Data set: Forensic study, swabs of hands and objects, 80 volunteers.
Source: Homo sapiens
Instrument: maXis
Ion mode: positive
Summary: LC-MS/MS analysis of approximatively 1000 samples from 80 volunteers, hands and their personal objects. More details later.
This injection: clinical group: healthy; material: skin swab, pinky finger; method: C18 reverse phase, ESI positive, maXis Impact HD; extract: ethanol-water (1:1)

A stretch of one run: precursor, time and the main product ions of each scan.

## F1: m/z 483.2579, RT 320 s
95.0789:349; 97.0643:377; 105.0644:322; 109.0649:322; 111.0753:315; 114.0894:425; 129.0997:425; 133.0876:363; 135.1153:425; 141.0977:431; 155.1379:349; 157.0154:336; 158.1483:343; 159.0972:459; 189.1293:356; 210.8809:343; 212.1704:322; 220.2168:315; 223.2063:370; 239.1254:719; 240.1230:397; 263.1203:329; 267.1251:349; 268.1388:438; 286.1829:431; 295.1966:377; 295.2057:486; 379.2854:322; 413.2339:363; 427.2847:404; 446.2950:411; 447.2740:349; 463.3154:384; 463.3453:363; 466.2940:356; 483.2574:1000

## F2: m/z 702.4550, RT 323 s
85.0301:118; 106.0872:260; 119.0840:96; 133.0781:119; 171.0976:114; 191.1468:123; 200.1524:111; 211.1351:97; 212.1473:103; 215.1342:114; 227.1907:141; 228.2207:91; 263.1429:128; 268.2615:113; 270.9031:92; 271.2598:94; 272.8172:109; 275.1304:94; 279.2375:99; 288.2526:1000; 289.2559:262; 290.2636:89; 293.2017:91; 317.1714:104; 325.1153:89; 346.1370:97; 356.1910:87; 406.2044:96; 411.2159:104; 415.2143:99; 527.4500:121; 565.2908:92; 657.3781:96; 667.3699:96; 667.4315:129; 670.3466:94

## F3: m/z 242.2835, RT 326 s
95.0499:120; 111.0754:133; 129.0885:139; 137.1285:117; 179.0405:141; 183.1010:106; 183.9789:41; 185.1510:60; 185.1862:43; 189.1349:60; 189.1704:117; 208.1590:101; 219.0326:76; 220.1284:171; 223.1233:158; 223.1648:62; 223.2064:168; 225.1142:149; 227.1409:120; 227.2017:92; 236.9883:139; 242.2807:1000

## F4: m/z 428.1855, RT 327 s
132.1075:115; 133.0964:135; 136.9188:389; 149.0413:129; 149.1359:125; 154.9311:326; 166.0929:107; 168.0869:111; 184.1544:117; 185.1383:127; 185.9416:129; 187.0682:139; 208.9570:111; 244.2261:127; 245.2336:211; 255.1239:133; 261.1635:119; 268.2007:125; 281.9547:135; 282.2767:217; 293.1422:117; 305.1075:297; 323.1205:117; 324.1211:156; 341.1319:1000; 342.1331:209; 347.9516:146; 349.0240:131; 359.1375:666; 360.1392:117; 362.2266:113; 363.1163:109; 364.1499:508; 369.1719:129; 382.1544:361; 425.3884:137

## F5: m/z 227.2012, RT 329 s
105.0687:73; 109.1004:90; 109.8700:59; 123.0802:110; 125.0975:100; 133.0944:100; 148.0192:122; 149.1362:82; 159.2028:90; 162.9671:110; 168.1568:106; 208.1306:75; 212.1679:24; 220.9198:39; 227.1995:1000

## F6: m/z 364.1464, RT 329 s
97.9931:304; 99.1140:426; 107.9655:52; 133.0852:705; 154.9254:383; 162.1080:469; 171.0875:313; 172.9438:356; 177.1174:278; 197.0850:409; 201.1523:400; 204.0753:348; 208.1794:322; 234.0994:565; 235.0859:330; 236.0806:165; 243.1796:87; 243.2199:96; 244.2285:122; 263.2014:496; 264.1569:104; 315.1465:365; 319.2037:548; 323.1184:426; 331.2233:261; 341.1322:1000; 342.9753:252; 343.1226:348; 344.2724:270; 348.2340:365; 359.1503:391; 362.2840:478

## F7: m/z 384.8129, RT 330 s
112.0731:566; 115.0834:646; 127.1179:620; 136.9243:549; 154.9374:522; 167.1634:611; 172.9440:593; 190.1592:522; 190.9479:496; 201.1472:566; 207.7639:611; 223.1327:531; 226.2103:602; 228.2303:522; 241.1043:469; 252.1708:487; 263.2404:832; 272.2070:549; 275.2003:549; 279.9630:611; 288.1860:956; 293.2077:522; 298.1573:628; 303.1068:531; 323.1200:469; 325.1342:584; 327.2076:487; 328.1688:522; 341.1314:1000; 359.1374:522; 363.6895:549; 365.2911:531; 369.3066:504; 383.2330:699; 383.3020:540; 384.8126:593

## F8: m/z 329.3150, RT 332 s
86.0194:121; 105.0361:149; 112.9184:171; 119.0819:128; 140.1387:139; 149.0578:773; 151.1482:106; 153.0261:116; 153.0949:144; 187.1448:123; 191.0016:131; 195.1864:118; 199.0715:111; 211.0922:141; 227.1473:164; 235.2015:118; 241.1195:181; 253.2229:123; 254.2425:164; 257.2307:108; 259.0832:164; 259.9094:106; 265.0171:149; 265.2372:134; 268.2623:1000; 269.2637:443; 270.2675:128; 279.2149:98; 299.1499:159; 300.1789:146; 311.2171:144; 312.2912:96; 313.2278:156; 316.3653:234; 317.1508:116; 329.3122:589

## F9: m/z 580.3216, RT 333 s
121.0750:155; 139.1075:143; 159.0713:134; 189.0122:129; 206.0824:148; 207.1425:136; 229.0899:141; 229.1350:134; 251.0953:138; 265.1006:134; 265.1401:165; 266.2061:117; 267.1230:250; 267.1528:119; 270.2627:170; 299.1465:129; 307.1938:153; 316.3371:180; 323.2762:148; 326.2173:129; 332.9551:131; 337.0301:151; 337.1046:1000; 338.1056:148; 343.1743:170; 374.2316:124; 380.3051:129; 381.2245:124; 383.1443:129; 403.2539:134; 414.2618:136; 416.2468:160; 498.6058:126; 563.3296:180; 567.5818:119; 577.3245:184

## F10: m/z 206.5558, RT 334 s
83.0802:97; 93.0796:88; 95.0519:80; 105.0323:1000; 106.0379:78; 119.0861:52; 142.0938:102; 144.0018:75; 145.0975:67; 150.9819:57; 160.9890:133; 161.9914:97; 168.9929:85; 178.8704:55; 179.0027:195; 180.0047:135; 185.9824:132; 187.1473:110; 195.0085:88; 195.0481:585; 196.0481:83; 197.0069:142; 197.0654:63; 198.0189:187; 204.0538:127

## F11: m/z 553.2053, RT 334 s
84.1089:72; 127.9798:74; 134.0891:72; 139.1378:83; 149.0608:70; 159.0773:68; 165.0877:67; 173.1058:72; 183.1710:130; 199.8433:88; 201.0592:83; 207.0993:73; 229.0234:68; 236.2179:68; 237.1048:66; 239.0901:136; 239.1232:75; 241.1784:102; 242.0771:66; 277.2019:66; 319.7329:77; 337.1037:1000; 338.1070:247; 339.1310:69; 367.1773:72; 379.2394:102; 390.2859:83; 394.3216:73; 428.2925:69; 462.1784:76; 498.4854:72; 509.9930:77; 511.2867:73; 519.0292:70; 523.6998:82; 551.6353:73

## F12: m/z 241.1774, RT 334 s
94.0757:491; 95.0868:535; 109.1003:121; 115.0747:440; 126.1290:328; 137.9258:379; 141.1404:155; 153.1440:535; 165.1312:328; 171.1368:483; 181.0384:310; 185.1105:396; 190.0300:483; 197.0486:646; 201.8746:224; 205.1842:284; 207.1365:509; 215.0119:517; 218.1246:500; 223.2065:328; 241.1762:1000

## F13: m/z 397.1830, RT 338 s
86.1059:130; 133.0598:160; 148.1229:128; 149.0267:137; 155.1454:117; 159.0797:132; 163.1521:130; 165.1310:103; 176.8765:111; 189.1294:120; 203.1361:117; 213.0864:103; 223.0312:111; 225.0336:128; 230.9133:139; 259.0859:139; 267.1567:128; 269.1685:141; 294.2872:117; 315.1199:214; 317.2457:122; 320.2233:115; 334.1378:120; 342.1396:109; 351.1539:1000; 351.6733:109; 352.1459:141; 353.1876:122; 355.1625:276; 356.1564:117; 369.1583:150; 371.1569:150; 374.1758:197; 387.1814:162; 388.2304:117; 392.2437:158

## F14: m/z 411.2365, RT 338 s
83.0384:332; 85.0650:284; 100.0740:308; 103.0509:510; 111.0796:250; 126.9876:274; 127.1153:289; 141.0742:312; 151.0697:250; 159.1148:279; 192.1403:250; 196.9926:216; 211.0848:250; 223.1351:221; 243.1575:231; 275.9025:361; 285.0072:231; 288.1807:312; 332.1823:351; 347.0956:327; 349.1207:236; 351.1591:226; 353.2221:245; 359.1159:221; 368.1402:245; 372.1648:255; 375.2121:284; 375.2506:245; 379.1384:293; 387.1462:216; 387.1775:260; 391.2404:216; 393.6978:274; 408.1601:260; 409.2632:212; 411.2405:1000

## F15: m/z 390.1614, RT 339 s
97.1074:134; 125.0905:181; 149.0204:169; 161.1371:176; 167.0343:217; 171.0923:151; 193.1886:131; 203.1813:131; 223.1379:166; 224.1456:128; 225.1524:209; 229.1404:128; 233.0629:161; 241.1417:270; 245.1334:224; 245.1639:139; 252.1730:171; 254.2069:151; 261.1696:453; 269.1748:207; 287.1868:433; 288.1954:191; 299.2626:144; 349.1324:458; 367.1409:1000; 367.2301:139; 368.1548:305; 368.1814:242; 369.1296:144; 371.2459:149; 372.2412:134; 372.2796:199; 385.1547:657; 385.2317:154; 387.1412:156; 388.1831:146

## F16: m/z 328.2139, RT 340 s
85.0990:208; 91.0633:231; 99.0465:212; 99.1177:177; 109.1001:235; 110.1064:223; 111.0816:331; 113.1317:185; 123.0424:242; 123.0888:269; 125.0550:235; 127.1063:292; 138.0564:196; 149.0630:219; 155.1081:173; 169.1975:512; 170.2068:219; 182.1605:338; 197.0790:188; 198.1409:192; 199.1663:204; 226.2129:304; 231.2327:1000; 232.2423:285; 248.2616:750; 249.2600:673; 253.2285:227; 266.1891:208; 271.2138:250; 273.2440:185; 277.2842:185; 285.1312:200; 291.1951:242; 309.2241:223; 326.3026:215; 326.3399:169

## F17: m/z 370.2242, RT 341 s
85.0649:264; 99.1177:354; 109.0960:438; 122.0544:303; 123.1218:781; 125.0942:275; 126.1042:337; 127.1197:332; 130.0556:416; 146.0855:253; 153.0885:326; 158.0833:354; 163.9019:270; 167.1165:326; 173.0872:332; 182.1471:332; 189.1254:686; 197.1990:343; 214.2209:337; 268.2256:1000; 268.2605:618; 268.3017:326; 291.2595:309; 292.2578:253; 293.2156:303; 296.2850:303; 301.1742:309; 305.1164:281; 305.2136:309; 315.1422:320; 326.3672:365; 345.2182:298; 350.2281:348; 351.2499:287; 353.1732:303; 368.2402:405

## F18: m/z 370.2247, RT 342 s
86.0654:491; 97.0976:542; 101.0567:559; 115.0852:483; 116.0736:500; 125.0933:610; 127.1124:593; 137.1028:475; 139.1095:483; 147.0747:441; 149.0946:652; 167.1140:491; 168.1410:458; 172.1053:449; 175.1280:619; 189.0910:619; 189.1150:585; 211.1290:441; 213.1560:449; 214.2195:466; 216.1383:491; 227.1305:525; 228.1335:449; 231.2275:585; 243.2101:458; 245.2356:491; 253.2204:466; 268.2234:881; 268.2624:1000; 271.2336:568; 293.2068:687; 295.2179:771; 307.2729:458; 323.1754:491; 351.2008:441; 368.3050:517

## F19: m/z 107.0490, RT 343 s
88.9549:82; 96.5128:120; 107.0483:1000

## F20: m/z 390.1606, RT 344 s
111.0419:228; 113.0979:256; 113.1359:228; 125.0262:246; 149.0209:583; 157.0877:235; 159.1199:228; 189.1212:200; 202.9633:354; 206.1933:193; 214.2429:232; 223.1302:365; 225.1547:351; 241.1453:228; 243.1634:477; 244.1598:193; 253.2142:242; 259.1519:347; 261.1777:267; 262.1721:203; 269.1755:218; 269.2109:228; 276.2791:253; 287.1888:667; 305.2086:330; 316.2163:239; 356.7165:291; 363.6772:228; 367.1491:1000; 368.1400:316; 368.1658:207; 369.1452:274; 369.1815:197; 385.1573:828; 386.1495:354; 387.1619:267

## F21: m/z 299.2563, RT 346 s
107.0852:405; 121.1032:359; 123.1175:473; 124.1099:580; 141.1285:359; 144.0887:412; 145.0112:382; 151.0697:435; 155.1394:389; 161.1322:405; 166.1211:427; 176.1423:359; 178.1266:427; 179.1548:397; 183.0979:756; 184.1030:359; 194.1515:374; 195.1416:481; 197.2020:481; 222.1918:534; 223.1648:427; 239.1886:374; 239.2245:412; 239.2460:366; 240.1909:443; 243.2010:443; 245.2269:435; 262.2312:504; 263.2268:435; 265.1169:534; 272.1872:366; 279.2310:427; 282.2219:618; 282.2758:672; 283.1879:374; 299.2544:1000

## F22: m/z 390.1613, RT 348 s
99.1139:272; 115.0725:277; 142.0961:286; 143.1026:300; 149.0178:415; 157.1003:272; 162.1078:277; 167.0260:544; 202.9748:447; 221.1206:318; 221.9668:263; 225.1511:258; 225.2336:304; 241.1517:479; 243.1298:286; 253.1087:350; 259.1461:272; 260.1591:290; 261.1685:263; 269.1776:428; 287.1850:719; 288.1775:267; 289.1840:267; 295.1506:263; 305.1977:318; 319.6902:272; 349.1244:714; 355.3589:286; 357.2388:267; 358.7094:263; 367.1475:1000; 367.6574:263; 368.1453:406; 369.1605:281; 376.1410:263; 385.1521:996

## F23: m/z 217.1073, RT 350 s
111.0436:161; 121.0989:194; 125.0974:127; 129.0521:182; 149.1361:142; 154.9030:179; 155.0642:255; 160.0692:164; 171.1289:100; 173.0782:191; 174.0748:130; 174.1614:94; 184.0896:146; 196.1149:133; 199.0965:127; 201.1014:161; 205.1158:218; 217.1064:1000

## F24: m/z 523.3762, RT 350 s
97.0652:371; 99.0798:881; 101.0868:444; 104.1078:543; 105.0706:384; 110.1015:371; 115.0747:444; 117.0954:437; 145.1334:430; 157.1249:854; 158.1160:411; 159.1300:371; 163.0761:464; 171.0535:437; 175.1387:430; 181.0276:477; 184.0728:510; 185.0824:675; 189.1268:411; 193.0839:397; 203.9729:371; 229.1227:371; 259.0893:404; 273.1910:470; 274.2048:391; 291.2057:483; 297.2521:497; 298.2735:391; 367.2535:411; 368.1912:371; 443.2475:430; 443.2958:1000; 502.3185:377; 520.3423:954; 521.3412:543; 523.3804:636

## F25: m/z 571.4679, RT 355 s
104.0708:309; 105.0724:25; 183.1728:13; 268.2250:94; 269.2254:16; 286.2377:1000; 287.2399:179; 288.2406:24

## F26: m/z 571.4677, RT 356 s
104.0705:259; 105.0736:12; 183.1740:31; 268.2260:85; 269.2271:19; 286.2375:1000; 287.2389:146; 288.2430:28

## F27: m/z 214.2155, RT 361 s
102.1026:60; 116.1005:57; 121.0638:82; 157.1226:86; 171.0690:79; 190.0710:66; 196.2122:79; 212.0865:47; 212.1126:88; 214.2146:1000

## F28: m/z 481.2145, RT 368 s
125.0930:97; 127.0796:102; 132.0962:106; 134.1052:97; 207.0449:100; 207.1422:197; 225.0725:107; 225.1620:113; 226.2192:129; 233.0741:131; 239.0924:107; 241.1532:208; 243.1604:224; 259.1561:106; 261.1702:152; 268.2921:106; 270.1921:107; 287.1802:141; 287.2199:102; 290.1990:116; 293.2616:97; 305.1933:120; 321.2418:98; 331.2224:136; 363.2606:106; 365.2448:131; 375.2315:100; 387.1543:123; 401.2615:352; 403.2733:218; 419.2695:147; 419.3564:170; 421.2223:93; 461.3299:95; 479.2669:174; 481.2087:1000

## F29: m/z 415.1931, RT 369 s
84.0505:322; 97.0977:267; 99.0427:333; 107.0894:333; 120.9261:267; 121.0092:289; 136.9185:433; 137.9235:311; 154.9330:539; 154.9524:378; 159.0598:361; 171.1003:361; 172.9417:328; 190.9572:700; 208.9687:322; 271.1868:361; 289.2035:311; 296.2855:311; 319.2827:1000; 331.8855:333; 351.1548:283; 369.1621:833; 370.1640:561; 371.1729:417; 378.2683:283; 379.3206:294; 382.7081:355; 385.9310:278; 387.1662:383; 388.1484:322; 392.1752:300; 394.2071:395; 398.3265:317; 410.1905:294; 413.2949:528; 413.3223:300

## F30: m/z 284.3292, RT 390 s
85.0999:50; 93.0336:52; 93.0681:35; 95.0500:56; 95.0888:60; 96.0897:54; 111.1153:54; 121.0963:51; 124.1122:49; 125.0922:52; 135.1132:55; 148.9032:60; 153.0948:67; 154.1271:45; 165.1517:35; 167.1349:53; 169.1222:62; 169.1594:62; 174.1300:55; 191.1718:50; 204.9565:42; 211.2047:40; 229.2191:48; 243.2322:57; 247.2043:52; 249.8304:44; 253.1657:80; 261.0899:45; 263.0788:49; 265.2206:37; 265.2526:63; 267.2610:39; 268.1587:49; 269.2177:69; 284.3300:1000

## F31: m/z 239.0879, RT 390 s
83.0838:181; 85.1025:206; 95.0791:181; 109.1003:123; 130.9973:199; 155.0169:169; 163.0711:218; 169.1196:147; 188.0649:187; 195.1057:199; 197.1603:123; 206.0708:101; 209.0061:206; 215.1315:80; 215.9604:40; 217.0719:199; 225.0875:175; 229.7370:166; 239.0872:1000

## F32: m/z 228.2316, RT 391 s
83.0875:96; 93.0720:103; 111.0818:64; 112.1108:53; 119.0861:67; 123.0802:129; 127.1107:82; 163.0990:67; 175.1125:78; 183.1092:89; 193.1172:57; 209.1527:136; 228.2309:1000

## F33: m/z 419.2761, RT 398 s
86.0987:37; 89.0608:43; 98.9736:35; 132.1102:34; 155.0765:37; 166.0524:49; 171.0305:36; 171.0565:30; 178.9984:51; 196.1236:38; 221.1535:33; 246.7923:32; 249.0804:30; 251.1805:41; 252.1582:32; 252.8689:32; 262.9663:35; 269.1804:36; 271.1899:36; 271.2148:35; 277.0800:30; 281.2417:40; 289.2038:35; 312.3074:61; 315.2214:47; 318.6974:31; 326.2858:39; 379.1536:37; 395.1801:116; 396.1741:46; 396.7283:32; 407.4124:36; 413.1946:76; 414.2621:35; 417.3797:72; 419.2754:1000

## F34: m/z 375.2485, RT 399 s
83.0514:161; 85.1001:125; 96.0820:111; 113.1320:118; 133.1014:130; 139.1545:193; 151.0951:111; 155.1112:123; 169.1926:114; 177.1124:143; 179.9224:125; 183.1471:100; 217.0752:116; 230.1413:136; 250.1482:125; 258.9586:102; 263.2275:136; 269.2116:120; 279.1719:125; 281.2417:198; 295.1853:118; 297.1662:95; 308.7394:150; 312.2844:93; 321.2175:109; 331.1839:195; 331.2237:111; 334.9206:146; 335.1971:136; 347.1780:91; 348.2567:134; 360.1536:116; 373.1765:139; 373.2212:98; 373.3510:100; 375.2477:1000

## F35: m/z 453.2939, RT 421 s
99.1151:311; 103.0692:198; 110.0639:205; 117.0902:216; 123.1133:190; 133.0875:494; 134.1031:227; 137.1333:201; 141.0933:223; 166.0923:231; 177.1042:223; 210.0998:264; 214.1153:201; 217.1248:220; 241.0886:194; 254.1378:260; 261.2603:201; 262.1672:231; 307.1763:256; 328.2706:238; 344.2097:234; 351.1951:201; 351.6956:216; 362.2311:245; 380.4020:223; 385.2014:205; 414.9539:227; 420.2978:267; 433.3183:190; 435.3645:249; 437.2459:267; 441.3249:249; 442.2936:223; 450.7964:198; 451.4255:238; 453.2929:1000

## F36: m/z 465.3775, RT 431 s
86.1077:169; 89.0579:1000; 90.0627:195; 101.0648:153; 127.1452:231; 133.0878:589; 135.1315:163; 175.0938:169; 177.1097:208; 183.2075:169; 195.1216:212; 197.9927:156; 212.1328:238; 221.1391:274; 227.0569:176; 237.1565:205; 239.1515:280; 251.1136:182; 254.1595:199; 274.1716:202; 283.1760:713; 284.1887:166; 285.1783:186; 293.0673:179; 300.0464:166; 315.2907:156; 342.2719:156; 371.1530:186; 372.2606:208; 390.2580:231; 405.2194:156; 408.9615:176; 421.3530:225; 422.3727:163; 457.3783:189; 462.7422:160

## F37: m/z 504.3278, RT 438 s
79.0480:101; 87.0436:111; 89.0600:100; 102.0624:98; 111.1149:123; 118.0966:98; 133.0844:224; 157.0827:124; 177.1118:150; 188.1048:116; 221.1322:129; 241.1437:100; 254.1499:111; 258.2098:129; 280.2549:98; 289.1566:103; 308.2322:126; 321.1773:105; 327.3197:106; 333.1647:132; 342.1946:118; 351.2335:127; 367.3102:103; 377.1924:108; 395.2326:101; 395.7285:108; 395.8424:111; 421.2248:109; 458.4162:109; 465.3315:136; 493.3388:177; 493.8317:214; 500.9956:108; 501.3661:327; 502.3748:343; 504.3235:1000

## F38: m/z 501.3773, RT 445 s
109.0974:36; 111.0465:33; 119.0626:37; 133.0947:41; 165.1266:44; 174.0807:35; 177.1179:51; 188.0981:38; 192.0115:36; 209.1235:37; 221.1322:40; 231.1378:34; 233.0670:34; 245.1122:35; 256.1134:42; 263.1246:43; 283.2643:50; 312.2426:31; 313.2578:34; 321.1324:32; 329.2806:30; 334.6882:40; 349.1703:30; 366.6797:41; 405.3611:34; 442.2115:34; 442.2267:33; 481.4150:31; 483.3797:33; 490.3099:34; 497.7904:33; 498.2731:45; 498.8154:39; 499.3552:37; 499.3907:61; 501.3760:1000

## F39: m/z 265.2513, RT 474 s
85.0649:493; 95.0841:521; 97.1035:296; 107.0831:437; 109.0960:303; 112.1169:352; 123.0822:430; 123.1130:359; 139.1095:387; 141.9538:331; 149.1346:296; 150.1426:246; 160.9076:303; 165.1590:183; 165.1795:268; 173.0872:394; 177.1594:275; 187.0818:479; 193.9326:380; 200.8955:275; 207.1276:282; 211.1581:366; 247.2539:430; 248.2395:711; 249.1549:275; 249.8268:296; 265.2544:1000

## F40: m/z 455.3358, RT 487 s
137.1007:256; 137.1496:228; 139.0699:215; 147.1160:272; 151.1139:256; 151.1432:187; 157.0854:224; 159.9586:207; 161.0920:276; 168.1051:252; 171.0978:219; 175.1624:297; 184.1976:167; 191.0783:175; 229.1980:191; 239.0986:350; 239.1847:167; 271.9318:252; 288.1371:175; 317.1399:211; 327.2843:183; 331.2124:179; 356.8220:183; 362.1590:199; 363.3289:272; 367.2537:260; 368.1914:199; 376.0024:195; 394.9417:211; 439.3474:199; 440.2270:272; 452.3550:224; 452.4978:183; 453.3376:480; 453.5094:224; 455.3315:1000
